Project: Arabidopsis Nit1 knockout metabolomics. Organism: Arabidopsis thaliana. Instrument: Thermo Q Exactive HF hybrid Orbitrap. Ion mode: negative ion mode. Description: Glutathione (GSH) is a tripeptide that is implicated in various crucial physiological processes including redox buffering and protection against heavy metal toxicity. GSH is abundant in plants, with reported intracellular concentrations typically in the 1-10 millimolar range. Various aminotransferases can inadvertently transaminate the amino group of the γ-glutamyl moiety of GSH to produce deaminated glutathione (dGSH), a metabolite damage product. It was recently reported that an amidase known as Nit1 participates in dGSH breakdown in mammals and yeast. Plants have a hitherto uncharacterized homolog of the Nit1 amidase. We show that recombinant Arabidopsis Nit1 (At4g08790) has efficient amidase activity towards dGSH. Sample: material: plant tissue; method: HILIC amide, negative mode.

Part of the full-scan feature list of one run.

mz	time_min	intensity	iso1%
119.0338	8.53	3.9e5	-
363.0208	8.53	3.7e5	-
410.0806	8.53	3.6e5	-
291.0470	8.53	3.6e5	-
87.7769	8.53	3.5e5	-
273.0254	8.53	3.5e5	-
362.0372	8.53	3.5e5	-
96.9589	8.53	3.4e5	-
489.1694	8.53	3.3e5	-
216.0145	8.53	3.3e5	-
400.1111	8.53	3.3e5	-
274.0572	8.53	3.2e5	-
549.1391	8.53	3.1e5	-
184.0245	8.53	2.8e5	-
335.0626	8.53	2.6e5	-
103.0025	8.53	2.6e5	-
307.0310	8.53	2.6e5	-
238.0426	8.54	2.4e6	-
237.0437	8.54	2.3e6	-
462.0414	8.54	1.7e6	31
133.0410	8.54	1.2e6	-
173.0083	8.54	8.7e5	-
517.1641	8.54	7.7e5	-
248.0776	8.54	7.2e5	-
291.0361	8.54	6.2e5	-
244.9634	8.54	5.7e5	-
550.0693	8.54	4.9e5	70
383.1056	8.54	4.6e5	-
218.0668	8.54	4.4e5	-
337.1147	8.54	4.3e5	-
132.0678	8.54	4.3e5	-
241.0353	8.54	3.8e5	-
204.0509	8.54	3.8e5	-
361.1386	8.54	3.5e5	-
376.1101	8.54	3.2e5	-
195.0329	8.54	2.8e5	-
381.1037	8.54	2.8e5	-
403.0523	8.54	2.7e5	-
154.9976	8.54	2.6e5	-
197.9894	8.55	9.7e5	-
188.0558	8.55	4.9e5	-
172.0220	8.55	3.0e5	-
131.0339	8.56	1.0e6	-
231.0608	8.56	9.2e5	-
302.0719	8.56	6.2e5	-
174.0401	8.56	5.9e5	-
105.0312	8.56	5.2e5	-
281.0880	8.56	4.7e5	-
247.0338	8.56	3.3e5	-
344.1103	8.56	3.2e5	-
343.0986	8.56	3.2e5	-
217.0827	8.56	9.0e5	-
233.0778	8.56	3.9e5	-
272.0866	8.56	3.5e5	-
455.0979	8.56	3.4e5	-
132.9857	8.57	7.7e5	-
260.0250	8.57	5.8e5	-
254.0155	8.57	4.0e5	-
163.0240	8.58	1.6e6	-
146.9650	8.58	1.3e6	-
405.1084	8.58	3.0e5	-
165.0021	8.58	2.7e5	-
165.0788	8.58	2.6e5	-
165.0314	8.58	2.6e5	-
332.0837	8.59	3.5e6	9
263.0887	8.59	5.0e5	-
133.0209	8.59	3.5e5	-
219.0507	8.59	3.5e5	-
95.0238	8.59	2.0e6	8
401.1416	8.59	1.2e6	-
216.0235	8.59	1.2e6	-
254.9817	8.59	6.5e5	-
269.0881	8.59	6.1e5	-
329.0830	8.59	3.1e5	-
263.0999	8.60	2.7e6	-
148.0605	8.60	1.5e6	-
301.0557	8.60	9.0e5	-
132.9841	8.60	8.5e5	-
70.0285	8.60	5.0e5	-
206.0665	8.60	3.9e5	-
199.0331	8.60	3.8e5	-
269.0274	8.60	3.2e5	-
271.9745	8.60	3.0e5	-
95.0239	8.61	3.6e6	4
132.0425	8.61	1.8e6	-
111.0189	8.61	6.0e5	-
439.1175	8.61	3.1e5	-
473.1628	8.62	2.1e6	-
404.1049	8.62	2.0e6	-
100.9324	8.62	6.3e5	-
186.0514	8.62	5.7e5	-
329.0663	8.62	5.5e5	-
194.0414	8.62	4.9e5	-
61.9958	8.62	2.9e5	-
266.0706	8.62	2.6e6	10
300.0815	8.62	1.3e6	-
387.1148	8.62	2.6e5	-
224.0773	8.62	2.6e5	-
104.0341	8.63	3.8e6	-
182.9962	8.64	1.9e6	-
120.0113	8.64	1.2e6	-
292.0677	8.64	1.1e6	-
277.1043	8.64	8.9e5	10
221.0300	8.64	7.6e5	-
150.0221	8.64	7.5e5	-
108.0113	8.64	6.3e5	-
194.0123	8.64	5.4e5	-
265.0568	8.64	3.6e5	-
132.0291	8.64	3.5e5	-
323.0079	8.64	2.6e5	-
488.1627	8.65	3.8e6	22
251.0409	8.65	2.1e6	-
336.0940	8.65	1.5e6	-
221.0664	8.65	1.4e6	-
101.0232	8.65	1.3e6	-
283.0495	8.65	1.2e6	-
215.0322	8.65	1.1e6	-
151.0762	8.65	8.0e5	-
383.1149	8.65	8.0e5	-
105.0737	8.65	7.5e5	-
238.0754	8.65	7.2e5	-
255.0545	8.65	6.6e5	-
274.0570	8.65	5.7e5	-
145.0134	8.65	5.7e5	-
245.9712	8.65	5.7e5	-
183.9701	8.65	5.6e5	-
209.0122	8.65	5.0e5	-
262.0755	8.65	4.7e5	-
233.0302	8.65	4.2e5	-
318.1000	8.65	4.0e5	-
178.0432	8.65	3.9e5	-
235.0288	8.65	3.8e5	-
237.0187	8.65	3.6e5	-
161.0559	8.65	3.3e5	-
136.9902	8.65	2.8e5	-
228.0512	8.65	2.7e5	-
399.0581	8.65	2.7e5	-
339.0727	8.65	2.6e5	-
435.1058	8.65	2.6e5	-
168.0270	8.65	2.6e5	-
143.9126	8.65	7.5e5	-
148.2245	8.65	7.3e5	-
148.0572	8.65	6.4e5	-
135.0289	8.66	2.9e6	-
147.0419	8.66	2.6e6	-
331.0553	8.66	1.3e6	-
99.0075	8.66	4.6e5	-
236.0597	8.66	4.1e5	-
369.0678	8.66	4.1e5	-
336.0395	8.66	3.9e5	-
146.5328	8.66	3.7e5	-
325.1143	8.66	3.6e5	-
291.0361	8.66	3.4e5	-
367.0520	8.66	3.4e5	-
261.0254	8.66	3.3e5	-
145.5597	8.66	3.0e5	-
180.9805	8.67	3.8e6	4
262.0570	8.67	3.5e6	-
173.0560	8.67	2.8e6	-
280.1039	8.67	2.0e6	-
286.0504	8.67	1.3e6	-
301.0203	8.67	1.2e6	12
337.0636	8.67	9.0e5	-
353.0369	8.67	7.8e5	-
105.0181	8.67	7.7e5	-
319.0309	8.67	6.6e5	-
352.0709	8.67	6.0e5	-
194.0487	8.67	5.2e5	-
324.0760	8.67	5.0e5	-
213.0167	8.67	4.6e5	-
273.0254	8.67	4.4e5	-
431.1311	8.67	4.3e5	-
208.0540	8.67	4.2e5	-
146.5301	8.67	4.2e5	-
232.9319	8.67	4.1e5	-
96.0443	8.67	4.1e5	-
85.0282	8.67	4.0e5	-
145.5622	8.67	4.0e5	-
419.0471	8.67	3.5e5	-
359.0622	8.67	3.2e5	-
316.0676	8.68	1.9e6	11
174.0764	8.68	5.0e5	-
190.0715	8.68	4.3e5	-
286.9741	8.68	3.1e5	-
114.0549	8.68	2.9e5	-
129.0183	8.69	2.0e6	-
231.0233	8.69	7.5e5	-
158.0450	8.69	5.4e5	-
161.0083	8.69	3.5e5	-
218.0667	8.69	3.3e5	-
236.0774	8.69	3.2e5	-
91.0024	8.69	1.9e6	-
227.1148	8.69	9.9e5	-
343.1237	8.69	7.6e5	-
321.1418	8.69	5.8e5	-
219.0982	8.69	4.7e5	-
217.0826	8.69	3.4e5	-
349.1844	8.70	3.2e6	11
248.0776	8.71	1.9e6	10
278.0519	8.71	1.6e6	10
